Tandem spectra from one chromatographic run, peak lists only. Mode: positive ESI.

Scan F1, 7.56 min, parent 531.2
154.7 [4]
216.9 [3]
229.0 [61]
230.0 [8]
244.9 [6]
285.9 [36]
302.0 [59]
303.1 [8]
371.0 [6]
376.0 [100]
377.1 [9]
383.1 [17]
399.0 [17]
443.1 [7]
484.0 [6]
485.1 [5]
512.0 [57]
513.0 [16]

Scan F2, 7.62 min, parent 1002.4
337.0 [6]
343.0 [4]
365.0 [8]
366.0 [4]
482.9 [3]
512.2 [5]
528.1 [6]
529.0 [6]
577.4 [5]
578.2 [8]
594.1 [27]
595.2 [26]
724.6 [6]
741.3 [7]
742.3 [20]
745.2 [11]
772.2 [9]
773.3 [42]
776.4 [3]
839.3 [4]
984.5 [10]
985.4 [100]

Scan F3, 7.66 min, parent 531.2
154.9 [5]
228.9 [78]
230.0 [9]
244.8 [10]
274.0 [5]
286.0 [23]
302.0 [73]
302.9 [9]
371.1 [8]
375.4 [5]
376.0 [100]
377.0 [28]
383.1 [17]
399.0 [16]
484.1 [5]
512.1 [52]
513.2 [11]

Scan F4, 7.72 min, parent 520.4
430.2 [12]
463.7 [3]
475.9 [17]
497.7 [7]
502.8 [5]
511.9 [100]
512.8 [4]

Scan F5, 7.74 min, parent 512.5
232.8 [12]
244.8 [25]
260.8 [33]
284.0 [18]
308.5 [13]
310.3 [12]
338.7 [26]
343.0 [13]
382.2 [25]
384.3 [29]
408.2 [47]
422.3 [94]
430.5 [72]
431.2 [38]
441.2 [13]
446.7 [24]
467.7 [40]
468.4 [61]
475.9 [47]
476.7 [12]
484.0 [28]
490.5 [14]
493.7 [20]
495.4 [27]
497.5 [21]
503.0 [15]
503.9 [100]
504.7 [45]

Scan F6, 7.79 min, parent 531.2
154.8 [5]
228.9 [69]
229.8 [4]
244.9 [12]
286.0 [8]
302.1 [71]
303.0 [8]
371.1 [8]
376.0 [100]
377.0 [21]
383.1 [9]
384.0 [3]
393.4 [4]
399.0 [26]
400.0 [5]
484.2 [3]
512.1 [40]
513.1 [9]

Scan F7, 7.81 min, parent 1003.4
364.1 [7]
365.1 [6]
365.9 [13]
481.9 [4]
484.0 [8]
512.1 [8]
513.1 [5]
514.2 [4]
578.1 [17]
579.0 [13]
592.0 [4]
594.1 [15]
595.2 [46]
596.2 [43]
724.3 [4]
726.1 [7]
736.3 [6]
741.1 [6]
742.2 [11]
743.4 [26]
744.6 [6]
746.3 [41]
772.3 [9]
773.4 [16]
774.2 [54]
904.1 [5]
985.6 [7]
986.3 [100]

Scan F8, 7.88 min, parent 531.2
229.0 [64]
230.0 [9]
244.8 [3]
286.0 [6]
302.0 [56]
303.1 [8]
358.0 [3]
371.1 [6]
376.0 [100]
377.0 [17]
383.0 [9]
399.0 [18]
400.1 [6]
416.9 [3]
484.0 [3]
512.2 [46]
513.4 [4]

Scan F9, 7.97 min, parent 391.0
112.6 [4]
149.0 [100]
166.7 [48]
260.5 [13]
278.7 [83]

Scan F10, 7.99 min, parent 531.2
229.0 [71]
230.0 [8]
244.9 [6]
286.0 [3]
302.0 [56]
303.0 [10]
371.0 [6]
376.0 [100]
377.1 [17]
383.1 [3]
399.0 [22]
400.0 [3]
512.0 [28]
513.1 [8]

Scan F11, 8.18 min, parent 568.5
356.8 [5]
363.8 [5]
436.0 [15]
437.1 [13]
440.1 [11]
445.8 [6]
453.1 [26]
454.1 [6]
455.1 [9]
467.4 [12]
468.7 [6]
480.9 [49]
482.0 [9]
482.8 [6]
497.2 [6]
506.2 [9]
522.2 [11]
524.2 [30]
525.1 [17]
540.2 [69]
541.2 [19]
545.2 [11]
549.4 [5]
550.0 [73]
551.0 [12]
552.5 [16]
553.5 [5]
568.2 [100]

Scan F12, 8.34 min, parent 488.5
156.1 [11]
166.9 [39]
232.6 [29]
244.1 [30]
244.9 [78]
260.5 [17]
262.0 [13]
276.8 [20]
278.7 [10]
301.9 [23]
309.7 [27]
325.8 [39]
334.7 [10]
341.0 [70]
341.8 [26]
356.1 [11]
360.0 [19]
372.1 [25]
373.7 [100]
376.4 [23]
385.3 [40]
415.8 [20]
439.1 [85]
444.0 [57]
461.0 [23]
469.3 [35]
470.6 [16]
488.2 [12]

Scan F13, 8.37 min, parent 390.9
112.7 [3]
149.0 [100]
166.8 [65]
259.7 [3]
260.5 [16]
278.7 [81]

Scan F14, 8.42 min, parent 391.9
149.0 [100]
150.0 [4]
166.7 [47]
260.2 [12]
278.7 [63]
279.8 [4]

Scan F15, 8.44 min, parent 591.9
193.0 [21]
228.9 [45]
346.0 [25]
346.9 [24]
365.1 [40]
393.9 [12]
425.1 [5]
461.5 [9]
475.8 [15]
488.1 [6]
488.9 [14]
507.1 [16]
528.9 [7]
532.1 [21]
535.1 [21]
545.0 [15]
564.1 [6]
574.4 [9]
575.1 [100]
582.0 [15]

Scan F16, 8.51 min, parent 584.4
243.9 [13]
254.2 [14]
313.4 [24]
314.3 [7]
328.0 [24]
389.8 [7]
442.0 [9]
454.2 [40]
456.4 [7]
469.8 [13]
471.8 [22]
484.2 [13]
487.7 [12]
498.1 [16]
499.4 [16]
510.9 [19]
512.0 [100]
514.2 [9]
538.2 [43]
539.2 [19]
540.1 [8]
541.0 [19]
553.2 [12]
556.1 [44]
557.0 [32]
566.1 [15]
567.2 [10]
568.6 [12]

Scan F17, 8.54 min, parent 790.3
286.0 [9]
364.9 [10]
383.0 [100]
408.0 [10]
512.1 [4]
530.1 [50]
534.1 [4]
544.2 [3]
562.0 [9]
627.1 [6]
650.5 [4]
659.1 [7]
677.2 [7]
754.2 [3]
772.2 [17]

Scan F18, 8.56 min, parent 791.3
228.8 [3]
285.9 [9]
337.0 [4]
365.1 [3]
383.0 [100]
384.1 [16]
408.0 [7]
505.1 [8]
530.2 [69]
531.3 [11]
562.1 [26]
563.3 [3]
627.2 [5]
660.2 [3]
677.2 [6]
772.2 [8]
773.2 [6]

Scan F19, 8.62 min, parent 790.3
229.0 [5]
286.0 [8]
337.0 [7]
364.9 [4]
383.1 [100]
390.2 [3]
408.1 [8]
505.0 [4]
512.1 [5]
530.1 [59]
534.0 [4]
562.2 [13]
627.2 [6]
677.0 [5]
772.3 [17]

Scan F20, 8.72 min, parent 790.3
229.0 [4]
285.9 [5]
336.9 [3]
383.1 [100]
408.0 [6]
512.2 [6]
530.1 [46]
534.0 [4]
544.2 [6]
562.0 [22]
627.2 [9]
659.1 [5]
677.2 [5]
744.2 [4]
772.3 [9]

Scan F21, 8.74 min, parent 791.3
228.9 [6]
286.0 [7]
337.1 [6]
365.0 [4]
383.1 [100]
384.1 [19]
408.1 [8]
512.2 [5]
530.1 [71]
531.1 [15]
562.0 [14]
563.0 [7]
627.0 [11]
628.2 [6]
659.3 [4]
677.2 [3]
678.2 [3]
772.4 [9]
773.1 [4]

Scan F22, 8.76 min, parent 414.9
241.5 [4]
281.0 [5]
317.3 [4]
333.6 [19]
336.0 [4]
349.9 [7]
350.6 [5]
358.3 [100]
359.2 [5]
362.4 [3]
385.5 [7]
397.0 [7]
397.9 [9]
407.2 [13]

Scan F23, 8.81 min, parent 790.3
285.9 [9]
337.1 [4]
365.1 [5]
383.0 [100]
408.1 [4]
505.0 [4]
512.2 [5]
530.1 [51]
534.0 [4]
562.0 [16]
627.2 [9]
677.1 [6]
744.1 [3]
772.3 [12]

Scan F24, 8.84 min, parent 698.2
214.8 [21]
329.0 [13]
369.1 [19]
402.2 [16]
463.9 [9]
471.4 [7]
484.3 [14]
487.9 [14]
519.9 [23]
549.9 [16]
551.3 [75]
552.5 [13]
562.0 [15]
568.3 [32]
571.8 [11]
581.1 [5]
599.8 [82]
600.7 [12]
602.0 [56]
602.6 [100]
622.3 [19]
654.3 [15]
679.9 [28]
681.2 [26]

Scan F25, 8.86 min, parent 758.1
264.7 [18]
266.5 [29]
269.1 [12]
281.3 [9]
298.7 [48]
312.5 [11]
317.9 [16]
331.0 [6]
342.3 [20]
343.5 [8]
344.3 [17]
357.3 [6]
389.1 [12]
428.8 [17]
430.9 [9]
440.9 [24]
540.8 [5]
550.1 [24]
588.2 [100]
638.3 [13]
643.0 [15]
657.5 [5]
658.7 [13]
694.5 [6]
714.1 [10]
728.6 [17]
740.4 [11]
743.4 [11]

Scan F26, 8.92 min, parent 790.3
229.1 [4]
245.0 [4]
286.0 [8]
337.0 [3]
365.0 [3]
383.0 [100]
408.1 [8]
505.2 [4]
530.1 [61]
534.1 [4]
562.1 [15]
627.1 [7]
658.9 [4]
677.1 [8]
744.3 [4]
772.3 [12]

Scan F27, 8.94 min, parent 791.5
286.0 [5]
337.0 [3]
383.1 [100]
384.1 [9]
398.9 [3]
408.0 [3]
530.2 [65]
531.1 [15]
535.3 [4]
562.1 [14]
563.2 [4]
627.2 [4]
659.0 [3]
677.0 [3]
772.3 [10]
773.2 [3]

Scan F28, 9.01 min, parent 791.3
228.9 [4]
286.0 [6]
383.1 [100]
384.1 [17]
408.1 [5]
512.2 [3]
529.1 [3]
530.2 [67]
531.2 [14]
562.1 [16]
563.1 [7]
627.1 [6]
628.3 [3]
744.5 [3]
772.2 [13]
773.3 [3]

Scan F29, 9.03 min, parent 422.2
244.8 [13]
281.2 [7]
294.7 [83]
300.9 [13]
301.6 [4]
304.0 [5]
307.2 [32]
319.1 [10]
322.8 [15]
323.8 [23]
355.6 [7]
357.7 [20]
359.0 [7]
369.0 [19]
379.9 [9]
386.1 [32]
391.0 [33]
399.6 [100]
400.5 [13]
412.5 [14]
422.3 [15]

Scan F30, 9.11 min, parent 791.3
229.0 [6]
286.0 [13]
365.0 [4]
383.1 [100]
383.9 [20]
390.0 [4]
408.1 [11]
512.2 [4]
530.1 [68]
531.2 [19]
534.1 [3]
535.1 [3]
562.0 [17]
563.0 [3]
627.2 [9]
659.0 [5]
677.2 [7]
772.3 [18]
773.3 [8]

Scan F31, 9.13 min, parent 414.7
281.7 [3]
293.6 [8]
333.1 [19]
334.2 [7]
346.3 [9]
349.6 [7]
350.3 [5]
358.1 [100]
358.8 [40]
373.3 [5]
392.3 [3]
397.5 [5]
405.9 [9]

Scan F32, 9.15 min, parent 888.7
330.2 [12]
337.0 [18]
338.0 [9]
364.9 [52]
366.1 [15]
480.1 [100]
481.1 [33]
512.4 [7]
528.1 [21]
529.1 [7]
597.4 [7]
623.3 [7]
627.1 [47]
628.2 [19]
672.1 [8]
676.9 [5]
745.0 [14]
754.9 [9]
761.4 [6]
772.3 [73]
773.2 [33]
774.3 [14]
790.3 [5]
851.5 [11]
858.3 [6]
868.1 [10]
869.5 [6]
886.6 [7]

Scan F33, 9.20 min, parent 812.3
292.1 [5]
405.1 [7]
552.3 [12]
585.3 [3]
602.2 [5]
649.3 [4]
650.3 [5]
699.3 [100]
700.4 [35]
715.2 [4]
794.5 [25]
795.4 [5]
812.4 [60]

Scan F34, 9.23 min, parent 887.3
336.9 [37]
365.0 [59]
366.3 [5]
383.0 [9]
438.8 [4]
476.1 [9]
477.1 [6]
480.0 [87]
481.1 [7]
484.0 [10]
512.1 [17]
528.2 [19]
590.0 [5]
609.1 [10]
624.9 [6]
627.2 [30]
628.1 [6]
658.2 [5]
705.1 [7]
724.3 [12]
734.9 [6]
744.3 [28]
745.3 [17]
772.2 [100]
773.3 [26]
803.3 [7]
834.0 [5]
869.1 [5]

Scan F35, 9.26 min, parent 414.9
313.9 [3]
317.8 [5]
333.3 [20]
358.1 [100]
358.8 [24]
361.3 [4]
369.0 [4]
370.8 [5]
406.0 [7]
407.2 [4]

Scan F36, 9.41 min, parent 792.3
228.8 [5]
286.1 [8]
286.9 [5]
301.8 [3]
338.0 [5]
372.0 [4]
383.0 [88]
384.1 [100]
385.0 [9]
409.0 [6]
421.2 [3]
464.4 [4]
505.1 [4]
506.0 [3]
513.2 [6]
530.2 [43]
531.2 [67]
532.1 [15]
562.3 [9]
563.2 [19]
627.3 [5]
628.2 [3]
660.3 [3]
678.2 [7]
773.3 [28]
774.3 [13]

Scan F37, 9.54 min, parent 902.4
440.0 [100]
463.0 [52]
498.0 [41]
507.5 [53]
509.0 [21]
516.4 [6]
525.4 [16]
541.5 [14]
560.2 [11]
576.5 [5]
583.2 [32]
629.3 [9]
639.2 [22]
643.1 [12]
657.0 [32]
674.1 [38]
690.3 [12]
737.0 [10]
753.1 [21]
771.4 [33]
864.9 [45]
866.2 [12]
871.1 [15]
873.9 [30]
883.0 [27]
884.1 [41]
885.6 [38]
902.2 [7]

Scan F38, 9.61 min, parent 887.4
300.9 [3]
337.0 [26]
337.8 [5]
365.1 [43]
383.2 [5]
454.6 [4]
480.1 [62]
481.0 [5]
484.3 [3]
500.1 [3]
512.2 [20]
528.1 [10]
559.1 [5]
562.0 [4]
618.1 [5]
625.4 [5]
627.2 [27]
630.2 [4]
659.1 [4]
686.2 [3]
724.2 [5]
744.2 [29]
745.3 [3]
753.7 [4]
772.2 [100]
773.3 [12]
842.2 [3]

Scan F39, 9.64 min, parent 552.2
182.8 [7]
209.0 [4]
210.8 [29]
228.4 [9]
229.0 [45]
270.0 [5]
294.4 [4]
324.0 [100]
342.0 [77]
351.2 [4]
420.7 [3]
435.6 [4]
439.1 [20]
449.9 [9]
465.3 [4]
534.3 [16]
542.9 [6]

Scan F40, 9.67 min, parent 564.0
190.8 [6]
266.6 [6]
310.5 [16]
321.9 [10]
363.2 [8]
394.5 [20]
398.8 [7]
410.1 [18]
430.8 [17]
431.8 [18]
435.4 [14]
439.5 [9]
464.9 [10]
472.1 [17]
486.3 [21]
487.4 [12]
496.5 [34]
504.1 [6]
506.9 [33]
519.5 [11]
521.2 [6]
527.2 [23]
531.2 [100]
533.0 [6]
535.0 [13]
547.2 [14]
553.9 [15]
563.9 [23]

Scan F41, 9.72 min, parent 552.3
210.8 [36]
211.9 [5]
228.9 [59]
244.0 [7]
255.0 [4]
306.2 [4]
308.0 [9]
310.0 [3]
324.0 [100]
325.0 [6]
326.0 [10]
342.0 [96]
342.9 [7]
361.7 [4]
411.4 [4]
420.9 [11]
422.2 [3]
423.0 [4]
439.2 [39]
479.7 [3]
490.1 [4]
509.6 [8]
521.9 [4]
534.2 [12]
535.0 [21]
536.1 [7]
542.7 [4]
552.2 [6]

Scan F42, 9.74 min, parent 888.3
337.0 [18]
338.0 [3]
364.9 [28]
365.9 [11]
480.0 [86]
481.1 [13]
484.0 [7]
496.9 [3]
500.5 [3]
512.1 [10]
512.9 [6]
528.1 [10]
609.2 [4]
627.1 [44]
628.1 [6]
744.3 [8]
745.1 [6]
755.6 [5]
772.2 [100]
773.2 [39]

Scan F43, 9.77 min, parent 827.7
421.1 [7]
455.8 [9]
467.0 [21]
490.6 [18]
497.0 [15]
524.2 [8]
531.0 [11]
542.1 [30]
543.0 [13]
582.1 [23]
583.1 [10]
600.1 [27]
605.2 [11]
607.8 [13]
618.4 [33]
669.9 [11]
684.8 [10]
697.3 [20]
707.2 [10]
709.3 [31]
715.2 [45]
758.8 [7]
763.6 [8]
766.2 [100]
769.5 [14]
782.1 [39]
799.0 [8]
810.1 [17]

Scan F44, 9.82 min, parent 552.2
182.9 [6]
210.8 [44]
229.0 [44]
306.0 [4]
324.0 [100]
342.0 [66]
343.1 [4]
421.2 [6]
439.0 [35]
453.8 [7]
464.5 [5]
484.1 [3]
501.0 [4]
506.6 [4]
525.1 [4]
534.0 [8]

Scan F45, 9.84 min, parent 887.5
337.0 [25]
364.2 [5]
365.0 [63]
366.0 [5]
467.2 [4]
477.2 [4]
480.0 [100]
481.1 [8]
484.1 [10]
485.0 [6]
494.2 [5]
500.1 [4]
512.1 [19]
528.0 [20]
562.0 [6]
562.9 [4]
627.1 [39]
628.2 [10]
635.6 [8]
658.1 [4]
704.0 [7]
723.7 [4]
744.3 [17]
745.4 [6]
754.3 [10]
772.2 [94]
773.3 [20]
871.4 [4]

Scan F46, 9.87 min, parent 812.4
246.7 [8]
309.9 [4]
397.8 [8]
405.2 [13]
406.0 [3]
420.7 [6]
475.9 [3]
506.1 [6]
552.2 [5]
582.1 [5]
583.0 [3]
602.3 [4]
676.8 [5]
682.2 [4]
685.4 [4]
694.3 [9]
699.3 [100]
700.3 [16]
705.5 [7]
708.4 [4]
732.4 [4]
767.5 [7]
779.3 [3]
790.2 [4]
794.2 [13]
795.2 [5]
812.2 [50]

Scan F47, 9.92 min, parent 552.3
182.8 [5]
210.9 [22]
229.0 [50]
324.0 [100]
342.0 [58]
343.2 [4]
393.2 [5]
421.1 [4]
432.9 [3]
439.1 [35]
440.1 [3]
479.6 [7]
506.3 [5]
535.2 [8]
552.5 [4]

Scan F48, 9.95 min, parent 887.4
337.0 [22]
338.0 [5]
365.0 [46]
381.9 [7]
383.0 [4]
390.1 [6]
475.9 [4]
480.0 [53]
481.2 [12]
484.4 [10]
512.3 [13]
528.1 [12]
534.0 [5]
562.2 [7]
597.2 [5]
598.2 [4]
621.6 [8]
627.2 [19]
631.3 [4]
744.2 [23]
745.3 [5]
754.4 [4]
756.2 [4]
772.2 [100]
773.4 [12]
790.4 [10]
821.6 [7]
869.1 [4]

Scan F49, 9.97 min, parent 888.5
336.8 [15]
337.9 [5]
365.0 [56]
365.9 [9]
382.2 [5]
398.9 [5]
480.1 [100]
481.2 [36]
484.0 [4]
511.3 [5]
512.1 [16]
513.2 [7]
527.9 [6]
562.3 [6]
625.8 [4]
627.2 [54]
743.6 [6]
744.3 [13]
745.4 [4]
754.5 [4]
772.3 [81]
773.3 [44]
774.1 [10]
824.2 [4]
856.2 [4]
869.5 [9]
870.4 [5]
872.3 [6]

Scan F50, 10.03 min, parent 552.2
182.7 [6]
210.8 [27]
229.0 [45]
295.2 [6]
296.1 [9]
308.0 [6]
324.0 [100]
341.1 [3]
341.9 [78]
393.0 [4]
406.1 [4]
421.0 [5]
439.0 [33]
485.1 [5]
524.9 [4]
534.2 [21]
537.4 [6]
552.1 [5]

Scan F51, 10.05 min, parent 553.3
210.9 [19]
211.9 [4]
229.0 [48]
266.8 [5]
291.7 [3]
295.9 [3]
307.8 [5]
323.1 [3]
324.0 [84]
325.0 [20]
342.0 [100]
342.9 [15]
392.9 [5]
420.9 [14]
422.0 [5]
438.4 [3]
439.1 [23]
440.1 [6]
507.4 [4]
534.2 [4]

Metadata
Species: Pseudomonas aeruginosa
Acquired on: LCQ Advantage
Preparation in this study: Culture extracts fractionated into seven fractions (A-G), each run in triplicate; LC-MS/MS on an LCQ Advantage ion trap.
Sample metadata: strain: PA14; treatment: taurolithocholic acid (TLCA)
Study: Biofilm inhibitor taurolithocholic acid alters colony morphology, specialized metabolism, and virulence of Pseudomonas aeruginosa
